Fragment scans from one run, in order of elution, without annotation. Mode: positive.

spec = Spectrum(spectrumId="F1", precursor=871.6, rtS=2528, mzs=[871.6,801.5,869.7,533.2,228.0,355.3,401.4,529.2,159.0,592.2,800.5,845.5,325.2,605.5,689.5,147.1,468.9,530.8,801.5,160.0,693.5,406.2,211.1,228.9,641.3,832.6,462.2,483.4], intensities=[999,450,432,370,345,327,327,327,302,302,302,302,296,296,278,271,271,271,271,265,265,259,253,253,247,247,234,228])

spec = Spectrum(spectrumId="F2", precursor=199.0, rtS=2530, mzs=[199.0,159.0,161.0,151.0,149.0,199.1,70.0,49.1,179.0,64.0,179.2,169.1,131.0,132.0,157.1,67.9,179.1,189.0,74.2,103.8,141.1,54.2,82.0,182.1,64.6,197.1,94.1,100.1], intensities=[999,847,739,722,497,423,367,344,333,293,288,277,265,265,260,248,243,243,237,231,231,226,226,220,215,209,203,181])

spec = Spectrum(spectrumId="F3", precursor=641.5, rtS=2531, mzs=[641.5,606.4,641.4,210.6,168.0,639.4,611.4,628.5,373.2,511.3,276.2,229.0,270.2,85.8,133.1,370.3,439.2,631.4,641.6,311.2,339.3,486.9,595.4,247.1,436.9,540.4,554.4,570.5], intensities=[999,666,425,411,383,369,347,340,333,333,319,312,312,298,298,298,298,290,290,283,283,283,283,276,276,276,276,276])

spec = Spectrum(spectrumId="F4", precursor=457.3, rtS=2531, mzs=[457.3,130.0,257.2,352.2,455.3,173.1,351.7,284.9,391.2,389.3,413.3,268.3,325.2,388.2,325.5,413.4,226.1,454.4,393.2,396.3,454.4,455.1,339.3,252.1,177.5], intensities=[999,760,495,452,444,435,427,418,393,384,350,333,324,324,290,282,273,239,230,222,222,196,179,171,51])

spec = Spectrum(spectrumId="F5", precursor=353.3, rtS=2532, mzs=[353.3,351.2,287.2,263.1,153.7,163.2,353.2,96.5,119.6,353.3,91.7,137.1,178.2,137.1,197.2,251.3,331.3,130.0,139.1,197.2,301.3,336.3,157.1,176.1,55.9,247.2,351.3,167.1], intensities=[999,809,365,317,296,280,280,275,275,275,270,264,264,259,254,254,254,248,248,248,248,243,238,238,233,233,233,217])

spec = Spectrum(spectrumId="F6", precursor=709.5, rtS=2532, mzs=[641.5,642.5,376.3,643.5,620.4,603.6,677.4,351.3,377.3,317.8,127.0,239.2,184.1,287.2,390.1,707.5,194.1,286.9,137.0,706.4,328.2,404.8,566.7,705.6,377.3,503.2,641.7,677.3], intensities=[999,412,403,339,300,261,240,236,232,227,223,223,214,210,210,206,201,201,197,197,184,180,180,180,176,176,176,176])

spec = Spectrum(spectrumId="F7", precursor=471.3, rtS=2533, mzs=[471.3,469.3,266.0,468.3,388.2,400.3,469.4,59.0,405.3,468.3,266.0,411.2,469.2,355.2,130.0,293.2,405.3,468.4,197.3,271.0,453.3,327.2,468.1,471.2,403.3,312.2,469.8,227.0], intensities=[999,616,350,311,298,298,298,285,279,272,260,260,260,253,246,240,227,227,221,221,208,201,195,195,188,182,175,156])

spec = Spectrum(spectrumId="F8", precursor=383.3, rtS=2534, mzs=[383.3,273.3,358.3,307.2,109.1,381.3,187.0,209.1,326.2,380.3,257.6,343.1,304.3,365.3,136.6,377.0,342.9], intensities=[999,432,356,339,305,305,296,296,279,271,254,237,212,212,186,161,135])

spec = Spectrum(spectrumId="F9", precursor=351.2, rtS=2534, mzs=[351.2,349.2,349.2,154.1,155.1,78.5,336.3,166.0,309.3,267.0,227.3,228.2,264.1,277.3,319.3,349.3,213.1,285.1,289.1,159.0,313.3,171.0,287.2,167.5,240.4,329.1,319.3,136.2], intensities=[999,328,197,134,127,120,120,116,116,102,99,95,95,95,95,95,92,92,92,90,90,88,86,81,81,81,79,76])

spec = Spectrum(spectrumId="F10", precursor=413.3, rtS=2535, mzs=[413.3,413.3,413.3,102.1,239.2,281.7,351.3,255.2,411.3,353.3,411.2,345.3,349.2,411.3,317.3,149.0,343.1,308.3,232.1,274.2,143.0,243.0,228.3,395.3,411.0,321.1,368.2,191.7], intensities=[999,642,363,340,290,285,273,251,251,246,246,234,229,229,218,195,195,179,167,156,151,145,134,134,100,78,78,33])

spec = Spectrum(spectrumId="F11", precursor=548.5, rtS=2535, mzs=[546.4,264.3,548.3,275.1,293.1,481.3,546.5,287.2,548.5,244.1,135.1,308.8,323.2,385.3,499.0,511.3,235.0,341.3,381.2,256.3,504.3,201.2,240.6,414.2,548.8,349.4,351.3,545.4], intensities=[999,621,621,588,577,522,511,488,477,466,455,455,455,444,433,433,422,411,411,400,400,377,377,377,377,366,355,355])

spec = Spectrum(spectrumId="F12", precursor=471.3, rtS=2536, mzs=[471.3,132.1,469.5,263.8,376.3,307.4,271.0,451.2,287.2,420.1,469.2,266.0,405.3,406.3,469.4,380.1,383.3,469.3,227.0,447.2,271.0,401.1,151.0,399.2,439.4,333.3,130.0,315.2], intensities=[999,378,351,324,324,310,297,283,277,277,277,263,263,257,257,250,243,243,236,236,230,230,223,223,223,209,203,203])

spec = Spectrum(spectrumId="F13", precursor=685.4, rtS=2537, mzs=[685.4,683.4,617.5,620.9,487.1,650.4,354.2,469.3,267.1,280.8,371.2,145.0,490.3,370.3,159.0,360.2,184.1,416.2,488.2,522.7,620.4,487.2,618.5,305.3,330.9,503.3,682.4,193.7], intensities=[999,215,198,143,120,120,112,107,101,99,99,97,97,95,93,93,90,88,88,88,88,86,86,84,84,84,82,80])

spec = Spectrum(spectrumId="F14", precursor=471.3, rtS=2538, mzs=[471.3,405.3,469.3,404.3,361.4,302.9,404.2,276.1,469.1,338.3,471.1,342.2,469.3,71.6,409.2,429.4,469.3,427.0,468.1,427.2,315.9,471.1,411.3,437.6,355.3,422.4,130.0,432.8], intensities=[999,717,646,605,596,575,535,504,494,484,454,444,444,434,434,424,424,414,404,373,363,363,323,323,313,313,303,303])

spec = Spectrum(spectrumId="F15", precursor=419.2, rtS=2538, mzs=[351.2,352.2,419.3,137.0,159.5,353.3,417.3,419.3,419.3,351.2,359.3,419.3,381.2,389.1,170.7,399.3,417.3,351.9,193.1,380.4,352.3,369.2,203.0,351.3,354.3,272.2,353.2,401.3], intensities=[999,552,224,198,198,175,175,168,168,164,153,153,145,142,138,138,138,123,119,119,116,116,108,101,101,93,93,89])

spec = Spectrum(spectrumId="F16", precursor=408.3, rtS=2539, mzs=[250.2,251.2,222.2,236.2,406.3,392.4,111.9,219.2,178.1,350.7,194.1,293.2,221.2,166.1,184.1,345.3,167.5,206.2,234.2,234.2,249.2,264.3,324.2,46.2,107.0,164.1,362.3,52.7], intensities=[999,999,963,708,554,518,490,490,481,472,454,427,409,390,390,390,372,363,363,363,363,363,363,354,354,354,354,345])

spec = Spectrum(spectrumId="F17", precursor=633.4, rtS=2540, mzs=[598.4,633.5,633.5,598.9,599.4,227.0,631.4,630.4,610.9,598.5,362.8,620.2,149.0,264.3,598.8,592.4,362.9,310.3,326.2,600.4,351.2,631.0,631.5,433.6,227.0,326.2,375.8,604.4], intensities=[999,579,541,445,346,296,283,250,246,212,200,200,196,196,191,187,179,166,166,166,158,158,158,154,150,150,146,142])

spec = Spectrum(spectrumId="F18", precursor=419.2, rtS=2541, mzs=[351.2,352.2,353.3,419.4,297.3,172.1,417.3,417.2,417.2,119.0,416.3,319.3,419.3,204.1,213.1,375.2,419.2,263.9,87.6,325.2,419.3,180.0,287.1,231.8,275.1,101.7,357.9,358.3], intensities=[999,237,200,179,173,163,145,136,126,123,123,120,114,108,108,105,105,99,92,92,92,89,86,80,74,62,49,37])

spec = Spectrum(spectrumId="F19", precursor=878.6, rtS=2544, mzs=[810.6,878.6,876.6,811.6,751.5,693.5,468.2,627.5,683.7,184.1,369.1,840.9,603.4,786.5,596.3,694.5,147.0,468.3,528.4,211.2,809.6,707.2,449.9,693.5,746.5,146.9,814.5,352.2], intensities=[999,921,830,578,454,422,396,370,331,318,318,318,305,305,298,298,292,292,292,285,285,279,272,272,272,266,266,260])

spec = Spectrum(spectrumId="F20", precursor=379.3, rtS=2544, mzs=[379.3,376.3,377.3,376.8,377.3,159.0,377.8,130.5,170.8,140.1,273.9,108.0,173.0,321.9,215.2,277.1,188.3,309.0,341.3,379.1,174.9,377.2,197.0,314.2,122.1,179.5,235.9,355.3], intensities=[999,190,153,65,59,55,55,54,53,52,48,47,47,47,44,44,40,40,40,40,39,39,38,37,36,36,34,34])

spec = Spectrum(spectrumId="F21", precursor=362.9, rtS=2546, mzs=[227.0,363.3,159.0,304.5,46.2,360.6,269.3,361.4,361.3,122.1,129.6,306.2,361.3,246.7,328.7,363.3,267.2,304.6,360.3,119.1,293.2,295.0,159.7,358.7,125.0,222.5], intensities=[999,938,764,426,400,356,348,348,321,313,313,295,295,278,278,269,235,235,209,139,139,122,113,113,52,52])

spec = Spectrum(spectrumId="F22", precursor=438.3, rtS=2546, mzs=[438.3,338.3,438.2,295.2,371.2,438.4,109.0,376.3,411.4,436.4,350.3,385.2,369.3,380.7,373.9,436.3,224.0,224.1,398.7,248.5,271.0,367.2,368.1,277.2,140.1,335.2,312.2,196.2], intensities=[999,187,184,169,169,155,145,145,145,145,141,138,127,127,117,106,99,99,95,92,92,88,88,78,74,67,64,53])

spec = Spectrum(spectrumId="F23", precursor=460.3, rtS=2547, mzs=[460.3,457.3,325.1,458.3,319.0,460.2,457.3,232.5,79.1,316.1,262.1,351.2,407.7,318.1,330.5,266.7,458.3,283.3,100.0,421.3,412.9,460.6,458.4], intensities=[999,462,401,387,306,299,292,265,258,258,251,251,251,245,238,231,231,224,211,211,170,109,95])

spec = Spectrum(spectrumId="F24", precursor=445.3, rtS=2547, mzs=[379.3,380.3,445.3,379.1,192.2,257.3,442.3,445.2,91.0,185.2,345.2,379.4,443.3,350.3,426.3,148.0,376.0,101.9,374.6,425.8,443.3,390.3,122.1,226.9,402.3,380.9,409.3,443.4], intensities=[999,246,104,57,54,53,48,46,43,43,43,43,42,41,41,40,40,39,37,36,35,34,33,33,33,32,31,31])

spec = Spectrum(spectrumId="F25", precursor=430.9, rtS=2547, mzs=[429.3,227.0,431.2,341.3,181.2,195.0,292.2,229.0,81.3,140.5,429.2,431.3,155.4,159.0,238.9,362.9,226.1,228.0,147.1,179.0,277.7,428.4,160.0,238.1,363.3,415.3,118.6,428.3], intensities=[999,968,468,331,312,306,306,293,287,287,287,275,256,256,250,250,244,244,219,219,212,212,206,206,206,206,200,194])

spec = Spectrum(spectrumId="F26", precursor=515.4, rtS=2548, mzs=[515.4,379.3,380.3,445.3,197.3,511.8,513.4,373.2,512.3,512.4,513.3,389.3,423.2,250.2,415.3,276.2,445.3,295.2,381.3,453.8,513.4,273.2,426.4,512.8,91.0,386.2,451.1,512.4], intensities=[999,441,247,192,144,144,131,119,111,111,111,108,108,106,106,101,101,98,98,98,96,93,93,93,88,88,88,88])

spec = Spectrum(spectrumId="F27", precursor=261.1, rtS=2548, mzs=[261.1,50.9,180.0,220.6,242.0,127.4,230.1,248.1,239.2,259.1,171.5,247.1,119.9,236.2], intensities=[999,525,525,484,404,383,363,353,303,303,262,262,61,61])

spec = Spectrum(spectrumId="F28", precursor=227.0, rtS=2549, mzs=[180.5,225.1,145.1,169.5,150.7,121.1,132.1,225.2,159.5,227.1,121.1,147.1,225.2,227.2,121.1,168.1,227.2,142.1,164.2,169.1,133.1,142.0,172.0,191.1,227.1,127.1,159.0,211.1], intensities=[999,981,926,909,890,872,854,854,836,836,818,818,818,818,799,781,745,727,727,727,691,691,672,672,672,654,654,600])

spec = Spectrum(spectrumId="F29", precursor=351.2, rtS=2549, mzs=[351.2,349.2,330.8,102.6,351.2,101.0,251.1,271.0,331.3,335.2,351.3,349.2,349.3,351.3,232.0,285.3,99.8,308.3,313.3,335.3,347.4,292.6,351.4,160.8,351.4], intensities=[999,421,347,273,268,216,205,205,200,189,189,184,184,179,163,158,142,110,100,100,100,95,74,68,58])

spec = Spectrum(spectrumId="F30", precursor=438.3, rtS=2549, mzs=[438.3,163.1,396.3,283.3,371.2,395.2,191.6,421.3,227.2,401.0,318.2,239.3,281.8,369.3,371.1,435.2,436.3,345.3,436.2,381.2,337.3,339.3,438.5,189.0,340.2,377.2,265.2,371.2], intensities=[999,487,462,453,445,411,403,395,378,378,361,353,336,336,336,327,327,319,319,311,302,302,302,277,269,269,243,243])

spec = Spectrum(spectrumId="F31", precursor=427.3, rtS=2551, mzs=[427.3,227.0,425.3,357.2,324.3,171.7,424.8,110.1,357.1,311.3,149.0,167.1,257.2,324.8,51.6,324.2,425.3,384.4,252.1,427.2,425.2,159.0,296.3,409.4,364.4,110.0,360.3,427.2], intensities=[999,470,316,256,252,235,235,209,205,196,192,192,171,171,166,166,162,158,154,149,141,137,137,137,128,124,120,107])

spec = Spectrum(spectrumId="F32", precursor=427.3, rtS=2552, mzs=[427.3,425.3,227.0,159.0,301.2,321.6,206.6,424.4,424.3,177.1,425.4,360.3,362.9,218.8,135.1,341.0,425.2,424.8,181.6,376.5,314.2,149.1,184.2,424.3,173.1,427.2,132.3,427.2], intensities=[999,573,477,399,331,331,314,314,275,264,264,258,258,247,241,230,230,219,213,213,196,191,185,185,180,174,168,163])

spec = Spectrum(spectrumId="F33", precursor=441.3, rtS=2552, mzs=[441.3,438.3,438.8,439.3,206.2,285.0,439.3,235.6,116.1,371.3,439.1,329.2,441.6,196.1,371.2,439.2,439.3,195.5,344.6,441.1,441.2,363.9,250.1,193.0,260.0,441.6,422.3,402.2], intensities=[999,528,467,201,197,197,197,192,176,172,172,164,164,151,147,143,143,139,139,139,135,131,127,123,123,115,111,102])

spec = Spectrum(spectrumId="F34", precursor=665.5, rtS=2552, mzs=[662.4,663.5,598.9,663.5,313.2,665.5,175.1,598.4,599.4,273.2,169.1,599.3,311.9,331.3,598.4,577.5,632.6,576.4,227.0,661.6,662.5,379.3,600.4,628.4,431.0,609.4,382.3,541.3], intensities=[999,989,937,845,659,608,587,546,536,525,515,505,484,484,484,474,474,453,433,412,402,391,381,381,371,371,340,340])

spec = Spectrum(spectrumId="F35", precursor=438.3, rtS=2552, mzs=[438.3,350.3,373.2,287.2,287.9,372.2,368.1,428.4,435.3,310.2,406.2,200.1,310.0,315.1,337.2,167.0,395.3,406.7,336.3,413.2,338.3,363.3,172.1,370.9,66.5,435.8,435.9,371.2], intensities=[999,485,456,437,427,427,398,388,388,378,378,330,310,310,310,301,301,301,291,291,252,242,233,233,175,175,175,136])

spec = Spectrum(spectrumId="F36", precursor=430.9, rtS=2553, mzs=[227.0,429.3,58.6,430.8,275.2,428.3,431.3,91.0,416.3,165.0,294.9,325.3,159.0,295.1,411.3,312.3,431.3,427.3,160.0], intensities=[999,530,469,349,329,322,295,288,248,241,241,228,215,215,215,208,201,188,80])

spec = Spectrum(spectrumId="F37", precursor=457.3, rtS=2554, mzs=[457.3,455.3,454.4,455.2,457.4,236.0,455.3,49.8,389.2,422.3,455.3,415.3,419.1,323.4,369.2,373.7,457.2,387.2,229.6,413.3,218.9,361.9], intensities=[999,385,371,357,350,314,307,285,264,264,257,243,228,221,221,221,185,164,157,157,43,43])

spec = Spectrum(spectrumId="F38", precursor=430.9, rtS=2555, mzs=[227.0,429.3,431.2,362.9,101.6,199.0,367.8,428.3,431.3,371.1,119.0,378.3,429.2,428.2,427.0,161.1,159.0,213.0,331.3,93.0,408.2,165.0,361.2,426.3,195.1,216.7,384.4,406.9], intensities=[999,854,677,532,483,459,451,435,435,419,411,395,387,370,362,354,338,298,298,290,290,250,250,250,242,218,218,218])

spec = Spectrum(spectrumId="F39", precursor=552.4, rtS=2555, mzs=[550.6,552.4,549.4,534.4,552.4,504.3,552.7,198.0,380.3,475.4,548.5,480.3,185.1,130.0,549.3,184.1,115.1,419.0,434.3,550.4,552.4,418.2,511.3,149.0,379.3,351.2,352.2,505.2], intensities=[999,457,343,318,313,293,293,283,283,273,244,239,234,229,229,224,219,219,219,219,219,209,204,199,199,194,194,194])

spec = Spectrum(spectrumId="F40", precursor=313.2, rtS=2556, mzs=[313.2,263.7,75.9,296.4,186.1,311.1,313.4,142.5,313.1,311.3,290.1,233.1,271.0,297.1,89.7,295.1,65.6,139.3,281.1], intensities=[999,562,490,482,464,419,401,375,366,285,277,268,250,250,223,161,143,54,54])

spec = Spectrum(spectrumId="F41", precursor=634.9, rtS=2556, mzs=[598.4,599.4,598.9,242.7,362.9,160.0,226.9,467.3,609.9,159.0,458.3,472.5,430.9,354.2,599.9,600.9,632.4,446.3,631.6,186.1,409.2,498.9,631.0,211.2,339.3,600.3,267.2,363.2], intensities=[999,339,319,163,158,144,132,127,127,122,119,119,115,110,105,105,105,102,102,100,100,100,97,95,93,93,90,90])

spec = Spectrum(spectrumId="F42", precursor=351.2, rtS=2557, mzs=[351.2,349.2,287.8,111.0,279.9,270.9,349.2,351.1,209.6,113.1,240.0,294.3,313.3,349.3,331.2,313.2,126.0], intensities=[999,470,229,217,201,170,170,158,150,138,138,138,134,126,122,115,107])

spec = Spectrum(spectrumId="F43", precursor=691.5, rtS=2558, mzs=[691.5,420.9,691.2,655.9,216.9,430.3,159.2,487.2,620.9,689.6,271.0,405.4,657.9,624.4,285.3,124.4,620.9,532.2,351.2,488.2,309.3,319.0,388.3,417.2,243.2,421.9,53.6,159.0], intensities=[999,249,233,225,221,201,194,194,194,194,190,186,186,174,166,162,158,154,150,150,146,146,142,142,138,138,134,134])

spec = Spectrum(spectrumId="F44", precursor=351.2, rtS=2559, mzs=[351.2,349.2,159.0,242.2,323.9,336.2,99.1,281.0,349.3,291.2,351.2,217.2,137.1,278.1,267.0,191.4,347.3,87.8,289.1,126.1,280.2,64.7,351.3,277.6,346.6,348.4,348.8,351.4], intensities=[999,364,203,199,179,169,149,149,142,135,135,132,125,122,115,111,111,105,101,98,95,84,84,81,81,81,67,67])

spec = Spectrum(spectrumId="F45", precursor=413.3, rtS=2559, mzs=[413.3,224.2,303.2,413.3,401.3,209.8,372.2,411.3,345.2,304.0,413.2,321.7,411.3,243.3,312.8,376.3,176.4,349.2,301.2,339.7,348.2,264.2,396.3,294.6,272.8,410.4,413.6,406.6], intensities=[999,500,500,437,410,401,392,375,357,330,330,321,312,303,303,303,285,285,277,268,268,250,250,232,214,214,170,161])

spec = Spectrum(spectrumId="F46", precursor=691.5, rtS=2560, mzs=[691.5,691.5,482.8,266.0,174.1,689.5,352.2,270.6,130.0,487.2,149.1,691.6,588.5,624.5,689.4,342.5,589.7,689.5,337.3,381.3,460.8,548.4,691.6,216.9,435.3,691.2,659.4,687.4], intensities=[999,330,222,210,206,206,190,187,175,175,171,167,163,163,163,159,159,159,155,155,155,155,155,152,152,148,144,144])

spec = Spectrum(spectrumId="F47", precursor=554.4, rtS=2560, mzs=[554.4,551.6,554.4,552.4,420.3,551.4,353.0,493.3,351.2,184.1,445.3,315.3,184.1,350.1,441.3,150.2,552.3,222.1,422.8,479.3,369.3,476.3,519.3,216.9,554.5,242.9,362.9,349.0], intensities=[999,619,570,467,423,358,299,299,293,288,271,266,233,233,228,223,223,217,212,212,206,206,206,201,201,195,195,190])

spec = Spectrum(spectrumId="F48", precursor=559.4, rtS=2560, mzs=[559.4,482.9,557.4,557.3,556.3,203.0,352.2,256.1,510.7,490.9,135.0,555.9,559.5,313.2,272.0,497.4,559.1,357.2,559.6,330.9,541.4,287.0,334.9,451.2,222.9,227.0,136.0,522.3], intensities=[999,339,339,333,272,266,255,250,250,239,233,228,222,216,211,200,200,189,183,161,161,150,150,150,139,139,128,128])

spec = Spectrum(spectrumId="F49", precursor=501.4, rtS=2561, mzs=[227.0,501.4,499.4,159.0,419.4,303.9,501.3,498.4,259.1,416.3,379.3,275.1,362.9,435.3,501.5,294.9,437.1,498.3,499.3,430.9,501.3,229.0,105.3,228.0,436.3,499.0,491.8,416.2], intensities=[999,781,591,362,344,299,270,264,258,258,253,241,235,235,235,218,218,212,212,207,190,184,178,166,166,166,161,149])

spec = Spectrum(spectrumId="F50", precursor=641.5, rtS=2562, mzs=[641.5,606.9,227.0,244.9,450.3,351.2,147.0,217.0,255.2,200.0,385.2,451.2,639.5,339.3,395.3,576.4,577.4,526.3,606.4,639.7,639.9,371.2,466.0,639.4,311.3,473.4,479.3,588.5], intensities=[999,473,347,329,329,323,306,300,300,294,294,294,294,260,260,260,260,254,254,254,254,248,248,248,243,243,237,237])

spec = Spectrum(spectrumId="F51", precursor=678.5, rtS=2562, mzs=[678.5,407.0,678.5,256.3,642.4,475.0,495.3,338.8,526.6,611.1,213.0,678.6,193.8,611.4,220.2,227.0,678.1,676.2,166.1,185.1,333.1,653.2,674.6,676.5,203.0,496.3,565.9,576.4], intensities=[999,920,888,809,809,793,793,761,761,761,729,729,714,682,634,634,634,619,603,603,603,587,587,587,571,571,571,571])

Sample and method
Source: Mus musculus
MS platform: maXis
Material: intestine
Project: Autism MIA mouse model 20140808
